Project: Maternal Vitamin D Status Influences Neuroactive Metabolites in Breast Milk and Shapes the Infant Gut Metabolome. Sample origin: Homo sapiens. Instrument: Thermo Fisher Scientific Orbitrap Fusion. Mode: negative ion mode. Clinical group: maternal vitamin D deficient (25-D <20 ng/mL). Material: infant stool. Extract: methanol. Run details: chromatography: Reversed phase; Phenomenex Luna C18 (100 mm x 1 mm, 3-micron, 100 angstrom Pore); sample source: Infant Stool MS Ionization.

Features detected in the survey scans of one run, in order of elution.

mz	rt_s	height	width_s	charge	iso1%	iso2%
340.0539	755	2.7e4	9	-	-	-
117.0192	756	5.7e4	5	-	-	-
145.0506	756	5.3e4	4	-	-	-
175.0612	756	1.0e5	3	-	-	-
117.9286	757	4.9e4	3	-	-	-
115.0400	757	3.1e4	235	-	-	-
218.0459	758	2.0e4	32	-	-	-
261.0881	758	1.7e4	8	-	-	-
144.0666	758	7.2e4	18	-	-	-
146.9233	758	1.9e4	73	-	-	-
112.9855	759	5.9e4	7	-	-	-
353.1449	759	2.8e4	10	1	17	-
175.0612	759	1.2e5	6	1	8	-
236.9295	759	5.4e4	175	1	6	-
248.1292	760	1.8e4	9	-	-	-
145.0506	760	5.0e4	5	-	-	-
325.0722	760	3.1e4	8	-	-	-
233.9308	761	8.3e4	290	-	-	-
117.9286	761	4.7e4	5	-	-	-
117.0192	762	5.6e4	8	1	8	-
239.0597	762	3.0e4	494	-	-	-
121.0294	762	3.6e4	2	-	-	-
159.0663	764	7.7e4	6	-	-	-
145.0506	764	4.9e4	4	-	-	-
341.0669	765	1.8e4	8	-	-	-
117.9286	765	5.1e4	3	-	-	-
112.9855	766	6.4e4	10	-	-	-
129.0557	768	9.8e4	20	-	-	-
117.9286	768	4.5e4	2	1	13	-
121.0294	768	3.4e4	5	1	11	-
159.0663	768	7.6e4	6	-	-	-
144.0666	769	7.4e4	11	-	-	-
237.9303	769	2.2e4	176	-	-	-
498.7840	769	2.1e4	84	-	-	-
117.9286	770	4.8e4	11	-	-	-
190.0510	770	2.7e4	9	-	-	-
117.0192	771	6.0e4	14	-	-	-
220.0615	771	2.1e4	9	-	-	-
121.0294	771	4.1e4	4	-	-	-
427.2184	772	1.9e4	8	-	-	-
236.0928	772	5.3e4	8	1	12	-
174.9561	773	1.0e5	54	-	-	-
129.0557	773	9.0e4	3	-	-	-
145.0506	773	4.9e4	11	-	-	-
397.1712	773	2.8e4	9	1	19	-
241.1194	773	1.2e5	8	1	13	-
202.0715	774	1.8e4	3	-	-	-
129.0557	776	1.0e5	9	-	-	-
297.0913	776	3.9e4	9	1	16	-
555.2442	776	2.6e4	10	1	38	-
275.9937	777	1.8e4	17	-	-	-
263.1038	777	5.0e4	8	1	18	-
161.0456	779	2.4e4	130	-	-	-
178.9778	779	1.7e4	108	-	-	-
211.0976	780	2.4e4	16	-	-	-
285.9085	780	1.9e4	87	-	-	-
112.9855	781	5.7e4	2	-	-	-
377.1351	781	2.6e4	8	1	21	-
202.0715	782	1.9e4	4	-	-	-
144.0666	782	7.1e4	13	-	-	-
178.0510	783	6.5e4	8	-	-	-
117.9286	783	4.5e4	9	-	-	-
276.1452	783	4.5e4	9	-	-	-
112.9855	784	5.8e4	3	-	-	-
117.0192	785	5.6e4	9	-	-	-
145.0506	785	4.7e4	4	-	-	-
441.1976	785	2.2e4	9	1	26	-
471.2446	785	1.9e4	9	-	-	-
117.0556	786	2.8e4	14	-	-	-
303.9134	787	1.7e4	88	1	18	-
145.0506	790	4.6e4	4	-	-	-
117.9286	791	4.2e4	3	-	-	-
215.0925	791	2.5e4	55	-	-	-
144.0666	792	6.8e4	8	-	-	-
522.1664	792	1.0e5	9	1	24	-
129.0557	792	9.2e4	2	-	-	-
145.0506	793	4.6e4	2	-	-	-
174.9561	794	1.0e5	37	-	-	-
423.2247	794	2.4e4	10	1	24	-
225.8973	795	4.1e4	83	-	-	-
204.0699	795	3.1e4	8	-	-	-
121.0294	796	3.8e4	25	-	-	-
117.0192	796	5.3e4	4	-	-	-
129.0557	797	9.5e4	5	-	-	-
117.9286	797	4.6e4	6	-	-	-
162.9824	797	4.1e4	65	-	-	-
477.1799	798	2.0e4	9	1	34	-
117.0192	799	5.5e4	2	-	-	-
307.1761	799	1.9e4	14	-	-	-
115.9206	799	1.7e4	78	-	-	-
131.0713	799	7.6e4	3	-	-	-
221.0455	799	2.3e4	9	-	-	-
144.0666	800	6.9e4	18	-	-	-
112.9855	800	6.2e4	2	-	-	-
117.0192	800	5.6e4	4	-	-	-
145.0506	801	4.6e4	5	-	-	-
121.0294	801	3.7e4	7	-	-	-
341.9990	802	2.1e4	54	-	-	-
112.9855	802	6.2e4	3	-	-	-
217.1081	804	3.2e4	9	1	13	-
258.0078	804	2.3e4	12	-	-	-
145.0506	804	4.6e4	3	-	-	-
411.2386	805	2.2e4	9	-	-	-
188.0353	806	1.1e5	4	-	-	-
196.0438	806	1.7e4	5	-	-	-
144.0454	807	4.5e4	12	-	-	-
117.0192	808	5.4e4	5	1	6	-
188.0353	808	1.2e5	7	1	9	-
442.1904	808	1.9e4	7	-	-	-
129.0557	809	9.5e4	51	-	-	-
117.0192	809	6.4e4	6	1	5	-
230.1034	809	2.1e4	8	1	18	-
310.1295	810	4.0e4	9	1	18	-
112.9855	811	6.1e4	7	-	-	-
117.9286	812	4.3e4	7	-	-	-
425.2180	812	2.2e4	9	-	-	-
503.2797	813	3.1e4	8	1	24	-
311.9573	813	3.5e4	9	1	13	-
468.2464	813	2.2e4	10	-	-	-
144.0665	814	5.7e4	2	-	-	-
172.0404	814	5.3e4	12	-	-	-
173.0819	814	5.8e4	6	-	-	-
230.9962	814	3.8e4	14	1	8	-
112.9855	815	5.9e4	2	-	-	-
117.9286	815	4.2e4	5	-	-	-
199.0588	815	3.6e4	13	-	-	-
190.0510	815	3.1e4	13	1	12	-
261.0293	815	2.2e4	14	-	-	-
316.0612	815	4.2e4	6	-	-	-
392.9210	815	2.2e4	17	-	-	-
117.0192	816	5.6e4	2	-	-	-
202.0715	816	1.7e4	6	-	-	-
145.0506	817	4.6e4	12	-	-	-
117.0192	817	5.3e4	3	-	-	-
112.9855	818	5.8e4	4	-	-	-
145.0506	819	4.6e4	3	-	-	-
130.0873	819	2.7e4	11	-	-	-
203.0924	820	2.5e4	10	-	-	-
117.9286	821	4.5e4	4	-	-	-
165.0193	822	6.7e4	18	-	-	-
318.0040	822	1.8e4	9	-	-	-
117.9286	823	4.2e4	8	-	-	-
427.2335	823	5.9e4	8	1	27	-
145.0506	823	4.6e4	6	-	-	-
202.1081	823	3.6e4	8	-	-	-
144.0666	824	6.9e4	9	-	-	-
117.0192	826	6.1e4	19	-	-	-
202.0714	827	1.6e4	5	-	-	-
317.1140	827	3.5e4	8	-	-	-
144.0666	828	6.7e4	4	-	-	-
112.9855	828	6.5e4	7	-	-	-
327.9884	829	5.5e4	7	1	12	-
139.0764	829	5.2e4	8	1	9	-
341.9990	830	2.9e4	15	-	-	-
157.0506	830	2.5e4	291	-	-	-
189.0768	832	4.7e4	11	-	-	-
145.0506	832	4.5e4	9	-	-	-
117.9286	832	4.4e4	6	-	-	-
192.9288	832	4.0e4	19	-	-	-
282.9911	833	4.3e4	2	1	8	-
498.7840	833	2.8e4	6	-	-	-
102.9487	834	8.1e4	3	-	-	-
132.8678	834	6.3e4	2	-	-	-
482.7890	834	5.7e4	2	-	-	-
340.8540	834	5.7e4	2	-	-	-
146.9234	834	5.5e4	3	-	-	-
334.8631	834	4.4e4	2	-	-	-
484.7894	834	4.3e4	2	-	-	-
453.7861	834	4.1e4	2	-	-	-
188.9331	834	4.1e4	3	-	-	-
320.8860	834	3.6e4	3	-	-	-
134.8649	834	3.4e4	2	-	-	-
308.8637	834	3.1e4	2	-	-	-
321.8718	834	2.7e4	2	-	-	-
194.9243	834	2.7e4	3	-	-	-
144.9433	834	2.6e4	3	-	-	-
240.9108	834	2.6e4	3	-	-	-
305.8605	834	2.3e4	3	-	-	-
599.7162	834	2.2e4	2	-	-	-
455.7865	834	2.2e4	3	-	-	-
148.9188	834	2.1e4	3	-	-	-
134.8660	834	2.0e4	2	-	-	-
335.8616	834	2.0e4	2	-	-	-
290.8537	834	1.9e4	4	-	-	-
326.8296	834	1.8e4	2	-	-	-
191.9289	834	1.8e4	4	-	-	-
554.7184	834	1.7e4	2	-	-	-
452.9608	834	1.7e4	2	-	-	-
231.9317	834	6.6e4	6	1	4	-
203.9367	834	3.8e4	11	-	-	-
180.8996	834	2.0e4	3	-	-	-
202.0715	834	1.7e4	6	-	-	-
209.0819	835	5.0e4	9	1	18	-
362.8751	835	1.8e4	4	-	-	-
264.0878	835	4.0e4	8	1	19	-
112.9855	837	6.3e4	6	-	-	-
192.0666	837	6.2e4	8	1	11	-
206.9727	837	2.9e4	195	-	-	-
145.0506	838	4.4e4	4	-	-	-
112.9855	839	6.1e4	4	-	-	-
